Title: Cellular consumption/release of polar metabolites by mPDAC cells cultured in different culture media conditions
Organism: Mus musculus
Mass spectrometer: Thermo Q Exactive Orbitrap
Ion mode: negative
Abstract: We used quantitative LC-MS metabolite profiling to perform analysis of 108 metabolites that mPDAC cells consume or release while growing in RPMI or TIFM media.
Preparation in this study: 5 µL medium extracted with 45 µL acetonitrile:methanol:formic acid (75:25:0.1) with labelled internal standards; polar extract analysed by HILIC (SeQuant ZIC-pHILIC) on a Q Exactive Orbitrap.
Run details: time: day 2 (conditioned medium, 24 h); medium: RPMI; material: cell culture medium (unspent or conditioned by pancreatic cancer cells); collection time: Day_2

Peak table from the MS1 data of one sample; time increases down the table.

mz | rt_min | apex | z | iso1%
351.863 | 7.58 | 3.0e4 | - | -
485.137 | 7.58 | 2.9e4 | - | -
206.952 | 7.58 | 2.4e4 | - | -
553.724 | 7.58 | 2.0e4 | - | -
365.991 | 7.58 | 1.9e4 | - | -
166.027 | 7.60 | 1.8e5 | - | -
346.959 | 7.60 | 4.0e4 | - | -
115.004 | 7.60 | 3.7e4 | - | -
104.004 | 7.60 | 2.2e4 | - | -
450.984 | 7.60 | 1.9e4 | - | -
172.967 | 7.60 | 1.9e4 | - | -
373.006 | 7.62 | 1.1e5 | - | -
263.146 | 7.62 | 8.4e4 | - | -
122.969 | 7.62 | 7.0e4 | - | -
270.113 | 7.62 | 3.0e4 | - | -
215.069 | 7.62 | 2.5e4 | - | -
115.965 | 7.62 | 1.9e4 | - | -
171.068 | 7.64 | 2.0e5 | 1 | 12
298.916 | 7.64 | 7.9e4 | - | -
276.934 | 7.64 | 7.1e4 | - | -
336.010 | 7.64 | 4.0e4 | - | -
159.068 | 7.64 | 3.7e4 | - | -
256.238 | 7.64 | 3.1e4 | - | -
107.935 | 7.64 | 2.7e4 | - | -
116.067 | 7.64 | 2.5e4 | - | -
103.023 | 7.64 | 2.4e4 | - | -
162.044 | 7.66 | 9.8e4 | - | -
241.107 | 7.66 | 5.5e4 | - | -
157.027 | 7.66 | 5.5e4 | - | -
75.009 | 7.66 | 4.1e4 | - | -
212.061 | 7.66 | 3.5e4 | - | -
275.937 | 7.66 | 2.4e4 | - | -
215.058 | 7.66 | 1.9e4 | - | -
290.039 | 7.68 | 2.3e5 | 1 | 15
398.876 | 7.68 | 3.2e4 | - | -
297.920 | 7.68 | 2.4e4 | - | -
185.966 | 7.70 | 2.7e4 | - | -
103.016 | 7.70 | 2.0e4 | - | -
197.960 | 7.72 | 3.6e4 | - | -
117.070 | 7.72 | 1.9e4 | - | -
